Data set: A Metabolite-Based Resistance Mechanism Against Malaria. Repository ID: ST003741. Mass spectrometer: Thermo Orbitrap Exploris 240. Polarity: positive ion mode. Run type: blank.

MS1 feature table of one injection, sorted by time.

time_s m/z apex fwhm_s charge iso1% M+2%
952 306.306 1.6e4 9 - - -
953 779.608 2.5e4 9 - - -
953 857.768 2.0e4 9 - - -
953 145.097 1.6e4 10 - - -
954 798.052 3.1e4 6 - - -
954 857.567 1.9e4 6 - - -
954 139.050 1.9e4 38 - - -
954 171.138 1.6e4 14 - - -
955 186.986 8.6e4 547 - - -
955 759.501 5.8e4 15 - - -
955 98.071 1.8e4 7 - - -
956 141.993 5.4e4 230 - - -
956 893.117 5.1e4 18 - - -
956 799.997 3.2e4 8 - - -
956 840.499 3.1e4 21 - - -
956 857.669 2.3e4 22 - - -
956 804.102 2.3e4 11 - - -
956 187.984 1.6e4 22 - - -
957 894.229 2.7e4 6 - - -
957 892.352 2.4e4 5 - - -
957 891.177 2.3e4 6 - - -
957 846.163 2.0e4 8 - - -
957 254.159 1.8e4 14 - - -
957 80.948 1.6e4 8 - - -
957 756.701 1.3e4 9 - - -
958 797.422 3.8e4 10 - - -
958 846.940 2.7e4 5 - - -
958 800.367 2.3e4 7 - - -
958 173.136 1.4e4 19 - - -
959 797.000 1.1e5 4 - - -
959 893.058 4.3e4 19 - - -
959 842.776 3.1e4 7 - - -
959 844.274 2.8e4 20 - - -
959 799.632 2.0e4 16 - - -
959 520.332 1.9e4 7 - - -
959 846.001 1.8e4 5 - - -
959 420.331 1.6e4 8 - - -
959 128.143 1.5e4 7 - - -
960 796.895 7.7e4 7 - - -
960 759.401 7.0e4 9 - - -
960 840.998 5.1e4 20 - - -
960 779.699 4.2e4 8 - - -
960 893.293 3.6e4 21 - - -
960 759.200 3.4e4 5 2 70 -
960 840.444 3.2e4 15 - - -
960 142.991 3.1e4 323 - - -
960 841.778 2.7e4 9 - - -
960 126.055 2.1e4 11 - - -
960 805.471 1.9e4 9 - - -
961 797.316 8.4e4 7 - - -
961 846.718 4.9e4 6 - - -
961 843.388 3.7e4 11 - - -
961 75.055 2.3e4 275 - - -
961 277.201 1.8e4 31 - - -
962 890.999 7.2e4 8 - - -
962 802.154 4.3e4 6 - - -
962 893.996 3.3e4 10 - - -
962 779.425 1.9e4 8 - - -
962 796.051 1.3e4 6 - - -
963 843.667 8.9e4 13 - - -
963 799.264 7.2e4 10 - - -
963 801.420 2.6e4 9 - - -
963 250.177 2.1e4 32 - - -
963 709.514 1.6e4 33 - - -
963 268.104 1.6e4 6 - - -
963 840.385 1.4e4 6 - - -
964 894.171 3.3e4 13 - - -
964 161.969 2.7e4 152 - - -
964 209.138 1.8e4 36 - - -
964 759.651 4.4e4 8 - - -
964 723.287 2.6e4 6 - - -
965 799.423 7.3e4 5 - - -
965 843.500 5.4e4 16 2 84 -
965 844.608 3.0e4 22 - - -
965 293.195 1.7e4 15 - - -
965 540.446 1.6e4 11 - - -
966 796.948 7.2e4 5 - - -
966 759.301 4.9e4 17 - - -
966 844.833 2.3e4 9 - - -
966 892.057 2.2e4 12 - - -
967 796.842 4.5e4 11 - - -
967 893.176 4.2e4 47 - - -
967 841.722 3.7e4 9 1 78 -
967 842.333 3.0e4 14 2 126 -
967 857.168 2.9e4 26 - - -
967 760.150 2.2e4 8 - - -
967 842.666 2.2e4 11 - - -
967 272.185 1.4e4 6 - - -
967 223.154 1.3e4 6 - - -
968 143.959 4.6e4 310 - - -
968 846.774 3.7e4 12 - - -
968 845.998 2.5e4 8 - - -
968 843.111 2.5e4 6 - - -
969 797.106 9.9e4 13 - - -
969 890.764 7.2e4 25 - - -
969 757.351 4.9e4 15 - - -
969 842.944 3.9e4 9 - - -
969 200.184 2.1e4 9 - - -
969 267.172 1.5e4 18 - - -
970 797.158 9.6e4 14 - - -
